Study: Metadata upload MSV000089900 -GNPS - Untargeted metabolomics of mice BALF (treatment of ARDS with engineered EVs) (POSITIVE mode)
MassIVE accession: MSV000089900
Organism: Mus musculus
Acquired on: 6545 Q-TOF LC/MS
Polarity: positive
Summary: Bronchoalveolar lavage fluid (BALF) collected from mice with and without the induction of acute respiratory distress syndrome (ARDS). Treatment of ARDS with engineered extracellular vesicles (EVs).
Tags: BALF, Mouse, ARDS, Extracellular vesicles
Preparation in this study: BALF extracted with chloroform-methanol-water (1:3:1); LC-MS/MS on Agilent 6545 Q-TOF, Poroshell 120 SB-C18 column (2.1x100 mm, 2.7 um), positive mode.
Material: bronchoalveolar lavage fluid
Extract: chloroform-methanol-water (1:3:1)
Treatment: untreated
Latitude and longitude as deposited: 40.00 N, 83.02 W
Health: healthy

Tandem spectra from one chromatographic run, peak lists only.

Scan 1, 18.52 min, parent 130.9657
VERY STRONG, >50% | 84.960
STRONG, 15-50% | 130.964
WEAK, <4% | 54.947 / 56.966 / 86.973 / 114.953 / 127.016

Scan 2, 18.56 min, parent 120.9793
VERY STRONG, >50% | 88.953
STRONG, 15-50% | 120.979
MEDIUM, 4-15% | 93.013 / 102.978 / 103.003 / 104.937
WEAK, <4% | 60.987 / 64.978 / 72.939 / 72.959 / 91.033 / 93.032 / 118.951

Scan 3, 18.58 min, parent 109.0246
VERY STRONG, >50% | 109.025
STRONG, 15-50% | 79.015
MEDIUM, 4-15% | 76.997 / 77.017 / 88.968 / 101.006
WEAK, <4% | 76.928 / 82.949 / 86.953 / 89.010 / 92.984 / 103.021 / 107.009

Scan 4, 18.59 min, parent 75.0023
VERY STRONG, >50% | 75.003
STRONG, 15-50% | 65.977

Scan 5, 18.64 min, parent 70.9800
VERY STRONG, >50% | 70.980 / 71.051
MEDIUM, 4-15% | 70.309
WEAK, <4% | 71.013

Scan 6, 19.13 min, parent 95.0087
VERY STRONG, >50% | 95.009
STRONG, 15-50% | 92.994
MEDIUM, 4-15% | 62.953 / 75.004 / 76.999
WEAK, <4% | 63.033 / 79.005 / 84.959

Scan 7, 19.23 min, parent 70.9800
VERY STRONG, >50% | 71.049
STRONG, 15-50% | 70.980
WEAK, <4% | 70.951

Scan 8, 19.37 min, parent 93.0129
VERY STRONG, >50% | 93.012
STRONG, 15-50% | 75.002
WEAK, <4% | 60.949 / 60.985 / 74.930

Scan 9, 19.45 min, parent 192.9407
VERY STRONG, >50% | 84.961
STRONG, 15-50% | 56.942 / 58.958
MEDIUM, 4-15% | 96.939 / 100.933 / 100.953 / 114.071 / 114.990 / 126.960 / 130.899 / 132.923 / 137.889 / 138.936 / 146.915 / 151.955 / 160.982 / 172.931 / 174.964 / 174.991 / 192.942
WEAK, <4% | 55.931 / 86.946 / 118.919 / 120.948 / 128.961 / 148.923 / 156.962 / 157.088

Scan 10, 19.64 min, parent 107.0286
VERY STRONG, >50% | 107.029
STRONG, 15-50% | 77.019 / 88.953 / 97.959
MEDIUM, 4-15% | 70.980 / 74.931 / 75.001 / 88.990 / 89.016 / 98.955
WEAK, <4% | 74.963 / 78.999 / 93.009

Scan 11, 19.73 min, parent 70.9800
VERY STRONG, >50% | 71.050
STRONG, 15-50% | 70.980
MEDIUM, 4-15% | 71.085
WEAK, <4% | 71.209

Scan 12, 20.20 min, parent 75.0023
VERY STRONG, >50% | 65.984 / 75.002
MEDIUM, 4-15% | 60.219

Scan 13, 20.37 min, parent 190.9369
VERY STRONG, >50% | 124.965 / 154.976 / 172.934
STRONG, 15-50% | 84.960 / 122.949 / 128.946 / 136.930 / 172.987
MEDIUM, 4-15% | 96.947 / 100.988 / 106.955 / 116.913 / 122.969 / 134.942 / 136.945 / 140.961 / 144.941 / 148.931 / 152.982 / 160.968
WEAK, <4% | 80.946 / 114.958 / 144.950 / 144.993 / 145.930 / 146.960 / 159.021 / 163.125

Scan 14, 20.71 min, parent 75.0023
VERY STRONG, >50% | 65.976 / 75.002

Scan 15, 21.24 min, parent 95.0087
VERY STRONG, >50% | 95.008
STRONG, 15-50% | 76.964 / 92.993
MEDIUM, 4-15% | 64.999 / 84.959
WEAK, <4% | 75.002 / 76.994

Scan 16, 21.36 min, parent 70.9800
VERY STRONG, >50% | 71.049
STRONG, 15-50% | 70.980
WEAK, <4% | 70.942 / 71.092

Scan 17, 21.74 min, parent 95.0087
VERY STRONG, >50% | 95.009
MEDIUM, 4-15% | 62.948 / 76.964 / 76.998 / 80.962 / 92.994
WEAK, <4% | 64.996 / 71.985 / 75.004 / 76.928 / 84.961

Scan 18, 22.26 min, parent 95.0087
VERY STRONG, >50% | 95.009
STRONG, 15-50% | 76.963 / 92.993
MEDIUM, 4-15% | 71.968 / 76.996 / 80.963 / 86.954
WEAK, <4% | 62.983 / 80.994 / 84.959

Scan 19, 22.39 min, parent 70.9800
VERY STRONG, >50% | 71.049
STRONG, 15-50% | 70.980
WEAK, <4% | 69.816 / 71.095 / 71.291

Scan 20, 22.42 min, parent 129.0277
VERY STRONG, >50% | 56.942 / 68.981 / 84.959 / 97.003 / 100.934
STRONG, 15-50% | 77.002 / 83.009 / 85.013 / 100.950 / 109.025 / 119.936
MEDIUM, 4-15% | 52.947 / 56.963 / 72.937 / 79.014 / 85.024 / 87.944 / 92.901 / 94.987 / 96.936
WEAK, <4% | 53.938 / 74.932 / 85.071

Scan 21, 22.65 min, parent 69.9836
VERY STRONG, >50% | 69.983
MEDIUM, 4-15% | 70.003 / 70.027

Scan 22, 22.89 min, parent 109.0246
VERY STRONG, >50% | 79.014 / 109.025
MEDIUM, 4-15% | 76.930 / 76.997 / 80.991 / 84.958 / 88.955 / 94.967
WEAK, <4% | 60.987 / 90.979

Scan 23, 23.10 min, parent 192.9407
VERY STRONG, >50% | 192.941
MEDIUM, 4-15% | 84.960 / 146.938 / 146.977 / 147.030 / 174.949 / 174.989 / 175.024 / 183.957
WEAK, <4% | 174.910 / 175.196 / 177.127 / 183.987 / 184.185

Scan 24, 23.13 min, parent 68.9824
VERY STRONG, >50% | 59.470
MEDIUM, 4-15% | 59.492

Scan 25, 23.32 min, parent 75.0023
VERY STRONG, >50% | 50.971 / 75.002
MEDIUM, 4-15% | 51.003 / 58.957 / 65.977 / 66.127

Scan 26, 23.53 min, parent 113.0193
VERY STRONG, >50% | 84.960 / 95.008 / 113.021
MEDIUM, 4-15% | 67.974 / 68.980 / 76.961 / 90.979
WEAK, <4% | 85.030

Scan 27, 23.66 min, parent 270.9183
VERY STRONG, >50% | 270.918
STRONG, 15-50% | 252.910 / 252.954
MEDIUM, 4-15% | 224.900 / 234.863 / 238.895
WEAK, <4% | 210.909 / 234.896 / 238.832

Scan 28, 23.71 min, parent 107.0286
VERY STRONG, >50% | 107.029
STRONG, 15-50% | 77.019 / 88.952 / 88.990 / 97.958
MEDIUM, 4-15% | 70.979 / 78.995 / 89.019
WEAK, <4% | 59.007 / 60.987 / 84.959 / 105.016

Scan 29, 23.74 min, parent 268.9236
VERY STRONG, >50% | 250.911
STRONG, 15-50% | 84.959 / 195.883 / 204.885 / 204.905 / 206.921 / 214.941 / 222.915 / 232.899 / 236.866
MEDIUM, 4-15% | 80.045 / 121.098 / 144.920 / 160.912 / 162.925 / 172.943 / 176.906 / 178.891 / 186.898 / 188.908 / 190.895 / 191.034 / 192.840 / 200.930 / 207.884 / 209.004 / 209.876 / 218.927 / 222.886 / 232.961 / 241.831 / 250.941 / 259.881
WEAK, <4% | 134.941 / 207.910 / 237.862

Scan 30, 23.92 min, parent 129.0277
VERY STRONG, >50% | 56.942 / 84.960 / 97.004
STRONG, 15-50% | 55.053 / 68.983 / 83.009 / 85.024 / 88.954 / 92.949 / 100.932
MEDIUM, 4-15% | 55.003 / 55.934 / 66.930 / 76.997 / 80.991 / 95.010 / 101.020 / 124.952
WEAK, <4% | 52.949 / 74.934 / 75.000 / 83.085

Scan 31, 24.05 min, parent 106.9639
VERY STRONG, >50% | 59.007 / 75.003 / 88.953
STRONG, 15-50% | 60.986 / 70.979 / 89.018
MEDIUM, 4-15% | 58.971 / 60.950 / 78.983 / 83.008 / 88.991 / 89.953 / 97.960
WEAK, <4% | 77.016 / 98.984

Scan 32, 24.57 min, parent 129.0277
VERY STRONG, >50% | 56.942 / 97.004
STRONG, 15-50% | 56.963 / 68.981 / 72.938 / 76.997 / 82.996 / 83.009 / 84.960 / 100.955
MEDIUM, 4-15% | 55.934 / 59.049 / 74.927 / 78.981 / 79.014 / 85.022 / 100.934 / 110.958 / 115.012
WEAK, <4% | 51.940 / 54.946 / 68.926 / 69.965 / 96.935

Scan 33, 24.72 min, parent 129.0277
VERY STRONG, >50% | 56.942 / 84.960 / 97.004
STRONG, 15-50% | 62.983 / 68.982 / 79.013 / 81.935 / 83.009 / 85.023 / 92.951
MEDIUM, 4-15% | 60.952 / 65.922 / 65.982 / 66.993 / 87.938 / 92.968 / 100.956 / 109.024 / 110.921
WEAK, <4% | 50.064 / 56.971 / 69.027

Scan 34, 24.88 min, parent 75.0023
VERY STRONG, >50% | 59.966 / 60.970 / 65.977 / 75.000
STRONG, 15-50% | 60.987
MEDIUM, 4-15% | 58.971 / 63.003 / 65.999
WEAK, <4% | 66.019
